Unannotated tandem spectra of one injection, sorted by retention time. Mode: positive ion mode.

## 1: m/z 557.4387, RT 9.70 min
Trace (≤ 4 %) at m/z 151.1446 / 177.0103 / 208.1409 / 219.1136 / 221.0096 / 223.0652 / 234.1091 / 279.1201 / 393.2687.
Minor (4–15 %) at m/z 133.1032 / 184.8894 / 513.4364 / 555.3922.
Dominant (> 50 %) at m/z 557.4396.

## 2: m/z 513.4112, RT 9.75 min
Trace (≤ 4 %) at m/z 182.8907 / 378.9961.
Minor (4–15 %) at m/z 149.0379 / 163.1480 / 186.1178 / 312.8215 / 333.2730 / 343.0251 / 402.3073 / 435.2877 / 441.2385 / 474.5339 / 511.3795.
Dominant (> 50 %) at m/z 513.4118.

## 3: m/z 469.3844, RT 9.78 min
Trace (≤ 4 %) at m/z 83.0831 / 98.9347 / 162.9094 / 165.1268 / 166.1629 / 199.0789 / 247.2541 / 268.0566 / 445.6840 / 466.5458 / 467.3615.
Minor (4–15 %) at m/z 162.9988 / 172.0929.
Dominant (> 50 %) at m/z 469.3860.

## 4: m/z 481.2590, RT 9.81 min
Minor (4–15 %) at m/z 107.9680 / 111.1219 / 172.0964 / 210.0031 / 214.1047 / 284.8065 / 313.2821 / 335.3336 / 336.1677 / 343.2201 / 440.2659 / 447.0486 / 479.2476.
Dominant (> 50 %) at m/z 481.2603.

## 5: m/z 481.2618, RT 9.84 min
Minor (4–15 %) at m/z 90.9715 / 119.0840 / 139.1231 / 172.0999 / 182.8939 / 193.1304 / 246.8822 / 272.1434 / 279.1962 / 296.7039 / 361.2604 / 441.8022 / 479.2490.
Dominant (> 50 %) at m/z 481.2625.

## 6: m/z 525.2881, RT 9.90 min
Minor (4–15 %) at m/z 63.0736 / 110.0601 / 123.1220 / 158.0796 / 191.1109 / 221.0626 / 245.1239 / 250.2513 / 298.2227 / 345.9952 / 523.2853 / 523.4043.
Major (15–50 %) at m/z 190.9030.
Dominant (> 50 %) at m/z 525.2889.

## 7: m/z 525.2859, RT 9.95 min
Minor (4–15 %) at m/z 118.8911 / 121.1023 / 164.1449 / 172.1296 / 190.9006 / 194.1623 / 211.9696 / 287.0496 / 369.2614 / 479.1571 / 522.8976 / 523.2724 / 523.2996.
Dominant (> 50 %) at m/z 525.2869.

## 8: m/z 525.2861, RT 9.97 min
Minor (4–15 %) at m/z 101.1176 / 109.1008 / 113.1343 / 123.0846 / 135.1210 / 147.0403 / 177.1679 / 190.8974 / 261.9442 / 309.2249 / 359.2120 / 439.8535 / 523.2728.
Dominant (> 50 %) at m/z 525.2851.

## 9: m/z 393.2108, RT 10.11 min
Minor (4–15 %) at m/z 83.0887 / 86.0629 / 96.1023 / 105.0675 / 135.0782 / 158.0843 / 158.1572 / 181.1269 / 268.1253 / 322.2519 / 391.2747.
Major (15–50 %) at m/z 134.0955 / 323.2520.
Dominant (> 50 %) at m/z 393.2083.

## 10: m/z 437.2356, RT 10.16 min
Minor (4–15 %) at m/z 97.0242 / 145.1087 / 161.0980 / 164.1068 / 172.0939 / 184.8936 / 186.1123 / 187.1526 / 197.1932 / 239.9974 / 268.1114 / 420.3923.
Major (15–50 %) at m/z 389.2972.
Dominant (> 50 %) at m/z 437.2368.

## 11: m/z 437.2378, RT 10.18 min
Minor (4–15 %) at m/z 77.0387 / 81.0716 / 105.9943 / 111.0802 / 137.1306 / 158.1021 / 159.1286 / 172.0999 / 186.1152 / 243.0774 / 259.1528 / 286.8947 / 323.2542.
Dominant (> 50 %) at m/z 437.2343.

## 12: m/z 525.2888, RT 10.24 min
Minor (4–15 %) at m/z 98.9842 / 133.0934 / 156.9894 / 190.1066 / 202.1394 / 225.0796 / 264.2820 / 281.1429 / 433.2583 / 467.2011 / 523.1841 / 523.2708.
Major (15–50 %) at m/z 190.9011.
Dominant (> 50 %) at m/z 525.2852.

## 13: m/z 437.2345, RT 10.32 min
Minor (4–15 %) at m/z 95.0858 / 109.1113 / 135.1220 / 141.0690 / 156.0444 / 164.9175 / 172.0954 / 172.9704 / 187.1220 / 259.1017 / 268.1215 / 328.1042 / 419.3781.
Dominant (> 50 %) at m/z 437.2365.

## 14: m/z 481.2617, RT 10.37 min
Minor (4–15 %) at m/z 109.0655 / 118.0710 / 123.1176 / 124.1232 / 172.0970 / 254.1044 / 307.1275 / 315.1568 / 343.2370 / 348.3433 / 406.2280 / 460.1301 / 479.2378.
Dominant (> 50 %) at m/z 481.2617.

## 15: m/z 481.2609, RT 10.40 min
Minor (4–15 %) at m/z 95.0877 / 99.0455 / 121.0990 / 140.0672 / 148.9917 / 151.0907 / 185.9958 / 344.2298 / 345.2340 / 401.2319 / 478.3373 / 479.2409.
Major (15–50 %) at m/z 172.0983.
Dominant (> 50 %) at m/z 481.2621.

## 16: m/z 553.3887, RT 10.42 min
Minor (4–15 %) at m/z 172.1009 / 190.9050 / 315.1960 / 364.1759 / 384.1803 / 385.0652 / 551.3583.
Major (15–50 %) at m/z 86.0960 / 148.9854 / 184.8872 / 219.0312 / 293.2459 / 553.3901.
Dominant (> 50 %) at m/z 313.1816.

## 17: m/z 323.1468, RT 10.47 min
Minor (4–15 %) at m/z 138.0513 / 143.1255 / 160.1254 / 206.1037 / 228.8947 / 251.1246 / 252.1251.
Major (15–50 %) at m/z 172.0983 / 245.9981 / 260.0104 / 278.0228 / 290.0256 / 308.0332.
Dominant (> 50 %) at m/z 323.1458.

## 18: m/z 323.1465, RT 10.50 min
Minor (4–15 %) at m/z 142.0906 / 172.0968 / 202.0601.
Major (15–50 %) at m/z 93.0690 / 115.9642 / 123.0801 / 215.9061 / 251.1250 / 252.1257 / 260.0121 / 278.0275 / 290.0224.
Dominant (> 50 %) at m/z 308.0334 / 323.1462.

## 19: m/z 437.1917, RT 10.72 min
Major (15–50 %) at m/z 83.0866 / 148.9916 / 163.0030 / 185.0479 / 265.1124 / 291.1588 / 301.1831 / 328.0962 / 333.1273 / 380.8630 / 409.1573.
Dominant (> 50 %) at m/z 95.0836 / 186.1109 / 194.0815.

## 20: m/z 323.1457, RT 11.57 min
Major (15–50 %) at m/z 87.0435 / 115.9636 / 172.0974 / 184.9785 / 228.8916 / 230.8667 / 251.1226 / 254.0960 / 260.0107 / 260.9980 / 278.0236 / 290.0197 / 308.0320.
Dominant (> 50 %) at m/z 323.1443.

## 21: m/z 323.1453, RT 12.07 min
Major (15–50 %) at m/z 87.0428 / 149.0256 / 180.9794 / 187.1224 / 192.8715 / 215.8893 / 245.9985 / 251.1206 / 251.9078 / 278.0223 / 292.0313 / 308.0279.
Dominant (> 50 %) at m/z 172.0976 / 323.1462.

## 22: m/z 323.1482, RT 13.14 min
Major (15–50 %) at m/z 87.0447 / 158.0781 / 172.0956 / 184.9811 / 210.8841 / 215.8923 / 228.8919 / 254.1016 / 257.1200 / 260.0139 / 290.0275 / 308.0339.
Dominant (> 50 %) at m/z 251.1279 / 323.1484.

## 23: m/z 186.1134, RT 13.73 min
Minor (4–15 %) at m/z 76.0042 / 99.9695 / 100.9564 / 104.9524 / 114.9591 / 126.9934.
Major (15–50 %) at m/z 102.0614 / 117.9781 / 126.9660 / 128.9616.
Dominant (> 50 %) at m/z 98.9597 / 101.0607 / 116.9718 / 118.9679.

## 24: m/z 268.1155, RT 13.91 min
Minor (4–15 %) at m/z 102.0622 / 112.0726 / 168.0774 / 172.1216 / 173.0984 / 186.2263 / 189.8461 / 195.1079 / 226.1564 / 226.2565.
Major (15–50 %) at m/z 87.0441 / 172.0991 / 186.1120.
Dominant (> 50 %) at m/z 101.0601.

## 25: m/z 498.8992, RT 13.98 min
Minor (4–15 %) at m/z 162.9963 / 186.1151 / 204.1110 / 213.0067 / 229.1384 / 260.1551 / 296.9597 / 327.2259.
Major (15–50 %) at m/z 90.9771 / 148.9869 / 172.0962 / 184.9794 / 226.9540.
Dominant (> 50 %) at m/z 158.9657.

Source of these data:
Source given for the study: environmental samples
Mass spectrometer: maXis
Preparation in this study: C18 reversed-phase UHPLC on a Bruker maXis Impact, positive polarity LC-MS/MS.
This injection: material: bacterial isolate; setting: cave
Study: Cave Bacteria Metabolic Profiling
MassIVE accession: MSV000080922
